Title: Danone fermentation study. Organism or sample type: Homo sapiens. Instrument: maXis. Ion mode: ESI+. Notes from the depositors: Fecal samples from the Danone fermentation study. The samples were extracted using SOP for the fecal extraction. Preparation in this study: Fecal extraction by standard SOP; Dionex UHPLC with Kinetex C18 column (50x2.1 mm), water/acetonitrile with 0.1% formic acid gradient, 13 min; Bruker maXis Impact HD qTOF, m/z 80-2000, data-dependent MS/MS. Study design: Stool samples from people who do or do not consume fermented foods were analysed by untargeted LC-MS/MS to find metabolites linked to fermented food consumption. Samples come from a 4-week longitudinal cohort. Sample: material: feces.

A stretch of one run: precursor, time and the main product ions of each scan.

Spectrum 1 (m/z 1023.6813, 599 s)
216.9228: 5 / 226.9513: 18 / 430.9094: 5 / 988.6606: 13 / 989.1649: 15 / 989.6879: 100 / 990.1883: 84 / 990.6897: 61 / 990.8023: 5 / 991.1904: 22 / 991.6883: 11 / 1023.6885: 7

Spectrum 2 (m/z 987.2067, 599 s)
226.9503: 67 / 389.2572: 42 / 447.2988: 31 / 505.3351: 22 / 619.4040: 30 / 679.4644: 45 / 796.5422: 24 / 853.5849: 27 / 911.6320: 31 / 936.6496: 25 / 965.6511: 28 / 966.1630: 23 / 983.1433: 22 / 987.2090: 100

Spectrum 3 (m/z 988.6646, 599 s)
226.9529: 11 / 389.2475: 4 / 503.3201: 4 / 563.3725: 4 / 737.5062: 7 / 795.5474: 5 / 853.5929: 6 / 966.1609: 8 / 966.6580: 5 / 967.1685: 4 / 986.1415: 4 / 986.1950: 7 / 986.6974: 8 / 988.6688: 100

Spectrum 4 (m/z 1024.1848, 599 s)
226.9500: 10 / 988.6703: 16 / 989.1680: 17 / 989.6878: 100 / 990.1898: 71 / 990.6951: 46 / 991.1927: 32 / 991.6937: 10 / 1024.1809: 5

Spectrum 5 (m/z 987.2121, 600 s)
226.9514: 22 / 371.2386: 15 / 447.2893: 15 / 505.3366: 22 / 621.4240: 21 / 677.4421: 17 / 679.4577: 25 / 737.5031: 22 / 795.5345: 15 / 853.5769: 14 / 965.6596: 24 / 966.1602: 19 / 966.6533: 13 / 987.2085: 100

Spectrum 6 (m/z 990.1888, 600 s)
226.9509: 1 / 679.4595: 1 / 737.4984: 1 / 795.5439: 1 / 965.6689: 1 / 966.1790: 1 / 986.1790: 1 / 986.6870: 1 / 987.2083: 3 / 987.7144: 3 / 988.2091: 1 / 988.6661: 10 / 990.1902: 100

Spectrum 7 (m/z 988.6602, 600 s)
226.9471: 6 / 389.2496: 4 / 447.2887: 7 / 563.3781: 5 / 679.4582: 8 / 737.5061: 10 / 795.5455: 11 / 911.6111: 5 / 965.6572: 7 / 966.1591: 7 / 969.6483: 6 / 986.1878: 6 / 986.6932: 7 / 988.6654: 100

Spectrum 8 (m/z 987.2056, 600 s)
226.9521: 32 / 387.2382: 19 / 505.3355: 23 / 563.3812: 25 / 621.4219: 25 / 679.4620: 31 / 735.4903: 16 / 737.5006: 16 / 795.5475: 15 / 854.5941: 20 / 965.6506: 21 / 966.1619: 32 / 966.6564: 20 / 987.2106: 100

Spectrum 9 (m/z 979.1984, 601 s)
158.9670: 17 / 159.1363: 19 / 175.1305: 25 / 226.9518: 42 / 273.1872: 29 / 430.9130: 24 / 447.3070: 17 / 505.3397: 19 / 563.3771: 16 / 911.6394: 20 / 974.6730: 40 / 975.1704: 100 / 975.6713: 50 / 976.1652: 34

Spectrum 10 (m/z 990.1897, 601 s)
226.9504: 1 / 679.4618: 1 / 737.5051: 1 / 986.1799: 1 / 987.2104: 2 / 987.7077: 3 / 988.2106: 2 / 988.6658: 10 / 990.1898: 100

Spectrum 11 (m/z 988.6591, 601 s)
226.9504: 6 / 563.3804: 6 / 621.4179: 6 / 679.4612: 6 / 737.5005: 6 / 853.5900: 8 / 911.6358: 6 / 965.6652: 9 / 966.1626: 10 / 966.6600: 6 / 969.6732: 5 / 986.1856: 8 / 986.6863: 8 / 988.6622: 100

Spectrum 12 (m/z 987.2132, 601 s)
87.0409: 19 / 226.9531: 44 / 447.2935: 30 / 505.3386: 20 / 563.3788: 34 / 621.4218: 34 / 679.4568: 24 / 737.5052: 35 / 795.5415: 26 / 853.5803: 29 / 911.6219: 33 / 965.6704: 26 / 966.1670: 35 / 987.2097: 100

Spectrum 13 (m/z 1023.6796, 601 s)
226.9505: 10 / 988.6548: 11 / 989.1578: 16 / 989.6865: 100 / 990.1867: 83 / 990.6862: 50 / 991.1915: 25 / 991.6907: 8 / 1023.6914: 7

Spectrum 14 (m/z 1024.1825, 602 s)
226.9524: 14 / 988.6685: 13 / 989.1638: 17 / 989.6863: 100 / 990.1876: 90 / 990.6943: 44 / 991.2031: 17 / 991.7041: 6 / 1024.1952: 7

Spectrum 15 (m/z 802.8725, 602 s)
158.9632: 22 / 226.9513: 100 / 430.9153: 44 / 498.9035: 26 / 667.4512: 19 / 667.7890: 35 / 668.1274: 32 / 783.5395: 51 / 783.8820: 37 / 784.2021: 38 / 784.5526: 23 / 787.2019: 15 / 799.5369: 19 / 802.8698: 73

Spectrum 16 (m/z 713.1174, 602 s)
158.9648: 16 / 255.1560: 15 / 667.4564: 85 / 667.7927: 78 / 668.1287: 64 / 668.4638: 46 / 686.7775: 14 / 687.1378: 15 / 710.0040: 16 / 710.2387: 13 / 710.4878: 13 / 710.8127: 97 / 711.1458: 100 / 711.4813: 79

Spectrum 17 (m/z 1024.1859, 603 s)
226.9516: 8 / 362.9305: 5 / 988.6671: 18 / 989.1685: 17 / 989.6925: 100 / 990.1938: 98 / 990.3333: 4 / 990.6973: 64 / 991.1973: 19 / 991.7051: 12 / 1020.2062: 5 / 1024.1931: 5

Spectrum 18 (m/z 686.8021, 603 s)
667.1085: 4 / 667.4594: 100 / 667.7939: 91 / 668.1254: 51 / 668.4641: 20 / 668.7957: 5 / 686.8038: 15

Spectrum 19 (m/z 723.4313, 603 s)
158.9675: 5 / 216.9219: 6 / 226.9494: 13 / 667.4541: 71 / 667.7914: 100 / 668.1225: 36 / 668.4633: 16 / 668.7897: 7 / 669.1273: 8 / 685.4316: 12 / 719.8290: 6 / 720.4633: 9 / 720.8091: 8 / 721.4933: 12

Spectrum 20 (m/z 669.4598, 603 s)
667.4576: 91 / 667.7927: 100

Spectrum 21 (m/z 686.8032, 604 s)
666.7727: 6 / 667.4569: 96 / 667.7922: 100 / 668.1273: 67 / 668.4586: 24 / 668.7990: 5 / 686.8042: 26

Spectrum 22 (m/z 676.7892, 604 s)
226.9524: 24 / 337.1019: 30 / 338.1149: 8 / 365.1371: 88 / 366.1341: 13 / 379.2445: 9 / 466.3036: 8 / 611.4129: 8 / 641.4104: 9 / 673.1242: 16 / 673.4559: 26 / 673.5872: 10 / 673.7891: 18 / 676.7911: 100

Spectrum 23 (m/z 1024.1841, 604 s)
226.9543: 12 / 988.6815: 9 / 989.1717: 15 / 989.6932: 100 / 990.1942: 78 / 990.6930: 58 / 991.1943: 21 / 991.6984: 7 / 1019.7162: 4 / 1024.1951: 9

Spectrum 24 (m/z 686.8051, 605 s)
667.4586: 94 / 667.7931: 100 / 668.1257: 56 / 668.4614: 25 / 668.8035: 6 / 686.8011: 37

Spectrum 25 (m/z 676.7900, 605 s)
87.0472: 9 / 226.9538: 17 / 247.8304: 8 / 337.1054: 29 / 338.1078: 11 / 362.9263: 12 / 365.1367: 74 / 430.9073: 7 / 629.0196: 7 / 640.9059: 8 / 671.9504: 8 / 673.1170: 15 / 673.4557: 19 / 676.7866: 100

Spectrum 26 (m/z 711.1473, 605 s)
200.9515: 14 / 226.9478: 18 / 667.4561: 51 / 667.7906: 47 / 668.1318: 41 / 668.4634: 18 / 686.1292: 16 / 686.4680: 29 / 686.8058: 35 / 687.1440: 21 / 687.4723: 14 / 708.5006: 15 / 709.4970: 26 / 711.1458: 100

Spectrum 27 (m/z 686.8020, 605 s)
667.4592: 96 / 667.7915: 100 / 668.1251: 57 / 668.4653: 15 / 668.8099: 4 / 686.8029: 79

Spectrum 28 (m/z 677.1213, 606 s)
158.9675: 7 / 226.9533: 10 / 337.1042: 13 / 339.1048: 4 / 365.1354: 47 / 366.1302: 4 / 554.3817: 4 / 631.3931: 7 / 640.9172: 4 / 664.4169: 4 / 673.4623: 7 / 674.7819: 3 / 675.4534: 18 / 677.1205: 100

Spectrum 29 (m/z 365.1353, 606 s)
90.9766: 17 / 91.9800: 1 / 154.0234: 1 / 158.9638: 12 / 163.0009: 2 / 206.9219: 1 / 226.9512: 19 / 227.9533: 1 / 228.9563: 2 / 230.9869: 2 / 280.1619: 1 / 363.2490: 3 / 365.1362: 100

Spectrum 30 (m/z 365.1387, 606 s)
90.9779: 13 / 158.9649: 14 / 159.9606: 1 / 184.8942: 1 / 222.8111: 1 / 226.9498: 24 / 363.2438: 2 / 365.1356: 100
